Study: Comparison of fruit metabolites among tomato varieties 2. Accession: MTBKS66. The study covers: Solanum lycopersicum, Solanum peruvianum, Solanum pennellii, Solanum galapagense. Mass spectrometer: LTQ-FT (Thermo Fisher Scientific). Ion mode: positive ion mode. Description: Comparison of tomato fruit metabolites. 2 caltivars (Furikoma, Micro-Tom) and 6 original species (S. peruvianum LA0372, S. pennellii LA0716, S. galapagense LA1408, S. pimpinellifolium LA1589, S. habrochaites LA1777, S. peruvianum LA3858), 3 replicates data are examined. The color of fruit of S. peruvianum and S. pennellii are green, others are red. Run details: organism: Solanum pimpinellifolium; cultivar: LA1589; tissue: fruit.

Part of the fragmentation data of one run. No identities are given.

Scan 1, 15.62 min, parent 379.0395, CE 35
strong (>30%): 309.997 310.969

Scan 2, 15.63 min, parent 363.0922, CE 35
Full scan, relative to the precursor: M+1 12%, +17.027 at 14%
strong (>30%): 115.045 230.890 327.021
medium (5-30%): 109.078 127.105 213.011 249.073 344.968
weak (<5%): 145.085 183.067 223.094 301.103 344.346 354.305

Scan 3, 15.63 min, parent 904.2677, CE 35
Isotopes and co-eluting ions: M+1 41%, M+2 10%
strong (>30%): 308.162 741.990
medium (5-30%): 273.198 435.120 470.052 580.094 612.929
weak (<5%): 341.077 434.217 452.059 667.017 775.025 829.132 868.006 886.039

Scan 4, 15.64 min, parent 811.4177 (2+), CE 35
strong (>30%): 680.234 736.932
medium (5-30%): 666.492 680.974 722.787 723.506 737.900 788.294 788.914 793.631 1164.453 1165.565 1222.497
weak (<5%): 728.023 794.463 802.065 1066.484 1166.608

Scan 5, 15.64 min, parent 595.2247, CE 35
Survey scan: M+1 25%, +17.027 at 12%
strong (>30%): 195.117 310.083 397.133 415.220 434.192 577.160 578.251
medium (5-30%): 368.393 383.232 422.187 447.109 466.086 473.654 535.307 541.219 559.381 563.290 586.471

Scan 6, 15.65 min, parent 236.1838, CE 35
strong (>30%): 166.162
medium (5-30%): 121.989 151.125 201.137 207.896 218.211
weak (<5%): 110.971 177.958 179.229 189.925 219.243 221.124

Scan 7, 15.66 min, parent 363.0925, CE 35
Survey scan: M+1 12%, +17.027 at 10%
strong (>30%): 115.127 231.018 327.054
medium (5-30%): 109.079 127.029 213.020 249.019 345.024
weak (<5%): 105.040 145.040 183.114 301.093

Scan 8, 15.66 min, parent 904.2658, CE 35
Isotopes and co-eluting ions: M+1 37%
strong (>30%): 308.134 742.045
medium (5-30%): 273.060 470.104 579.960 612.992 774.975
weak (<5%): 341.066 434.516 435.167 667.265 829.250 867.910

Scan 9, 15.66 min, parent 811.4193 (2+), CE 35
strong (>30%): 680.409 736.789 737.463
medium (5-30%): 666.458 722.814 723.417 728.036 788.516 794.072 802.146 1066.548 1164.464 1165.507 1166.565 1222.573
weak (<5%): 793.241 995.439 1221.655

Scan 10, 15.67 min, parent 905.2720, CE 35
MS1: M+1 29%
strong (>30%): 308.139 742.433 743.201
medium (5-30%): 273.276 309.235 434.925 436.061 470.115 580.111 581.175 612.892 613.943 830.082
weak (<5%): 274.201 775.447 776.177 869.132 887.109

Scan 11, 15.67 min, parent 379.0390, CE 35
strong (>30%): 309.995 310.962

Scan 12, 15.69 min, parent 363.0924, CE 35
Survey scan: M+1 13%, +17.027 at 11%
strong (>30%): 115.126 231.022 327.021
medium (5-30%): 109.097 127.127 213.097 249.012 344.874
weak (<5%): 105.079 145.117 147.080 201.086 223.182

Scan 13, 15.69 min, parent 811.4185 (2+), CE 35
strong (>30%): 680.500 736.913
medium (5-30%): 666.587 679.792 722.999 788.321 789.032 793.589 1066.467 1164.542 1165.556 1222.534
weak (<5%): 665.953 737.951 802.193 995.453 1166.563 1221.723

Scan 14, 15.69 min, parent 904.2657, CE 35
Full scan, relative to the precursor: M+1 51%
strong (>30%): 308.151 742.011
medium (5-30%): 273.076 434.818 470.166 580.058 612.867
weak (<5%): 341.047 412.224 452.169 596.855 667.043 775.060 829.272 868.022 886.097

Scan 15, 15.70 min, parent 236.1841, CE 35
strong (>30%): 86.100
medium (5-30%): 166.098

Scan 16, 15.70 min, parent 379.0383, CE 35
strong (>30%): 309.932 310.937

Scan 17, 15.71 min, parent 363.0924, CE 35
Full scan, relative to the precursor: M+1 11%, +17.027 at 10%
strong (>30%): 115.040 230.987 327.009
medium (5-30%): 126.977 212.990 248.970 344.943
weak (<5%): 145.096 182.995 223.149 301.102

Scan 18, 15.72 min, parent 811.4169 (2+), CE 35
strong (>30%): 680.452 736.798 737.485
medium (5-30%): 665.981 666.584 679.836 722.968 727.990 788.459 793.637 1066.507 1164.511 1165.508 1166.570 1222.559
weak (<5%): 802.008 995.440 1221.666

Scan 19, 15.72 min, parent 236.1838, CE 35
strong (>30%): 86.103 87.095
medium (5-30%): 166.161

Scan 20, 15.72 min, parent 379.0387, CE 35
strong (>30%): 310.127 311.032

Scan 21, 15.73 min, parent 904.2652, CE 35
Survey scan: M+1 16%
strong (>30%): 308.139 742.052
medium (5-30%): 273.168 435.078 470.113 580.001 612.982 775.099
weak (<5%): 290.273 341.119 412.275 452.041 667.141 829.253 868.015 886.118

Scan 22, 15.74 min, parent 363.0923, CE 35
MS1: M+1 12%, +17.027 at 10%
strong (>30%): 115.062 230.994 326.972
medium (5-30%): 109.055 127.039 213.040 248.978 345.004
weak (<5%): 105.106 145.105 183.044 223.125 327.859 344.220

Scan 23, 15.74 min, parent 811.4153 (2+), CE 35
strong (>30%): 680.560 736.812 737.445
medium (5-30%): 666.302 679.793 723.024 728.506 788.438 794.038 1066.470 1164.638 1165.576 1166.557 1222.566
weak (<5%): 671.468 727.814 793.165 802.151

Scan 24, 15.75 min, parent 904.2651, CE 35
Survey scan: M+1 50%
strong (>30%): 308.072 742.001
medium (5-30%): 273.081 434.887 470.077 580.073 613.009 774.892
weak (<5%): 341.121 412.172 417.244 579.396 667.132 829.210 868.028 886.071

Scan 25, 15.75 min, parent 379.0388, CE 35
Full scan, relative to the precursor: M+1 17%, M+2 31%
strong (>30%): 309.966 310.981

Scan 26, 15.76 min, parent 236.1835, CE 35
strong (>30%): 86.088 87.071
medium (5-30%): 166.191

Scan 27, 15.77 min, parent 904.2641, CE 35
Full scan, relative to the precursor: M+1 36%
strong (>30%): 308.207 741.983
medium (5-30%): 273.090 435.113 470.132 580.072 612.977 774.921
weak (<5%): 290.134 341.182 412.114 416.995 434.303 574.136 666.952 829.041 867.938 886.128

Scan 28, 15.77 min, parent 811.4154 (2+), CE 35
strong (>30%): 680.225 736.779 737.456
medium (5-30%): 666.192 681.029 722.756 727.835 788.739 794.129 1066.492 1164.467 1165.496 1166.486 1222.531
weak (<5%): 667.054 728.471 793.212 1065.421

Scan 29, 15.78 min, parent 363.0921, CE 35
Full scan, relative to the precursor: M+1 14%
strong (>30%): 115.079 231.003 327.002
medium (5-30%): 127.093 201.033 212.935 218.982 230.011 249.007 269.854 299.934 301.804 305.859 314.709 326.163 344.691 345.388 354.148

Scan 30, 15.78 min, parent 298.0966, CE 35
strong (>30%): 136.047
medium (5-30%): 163.098 253.171
weak (<5%): 97.136 145.082
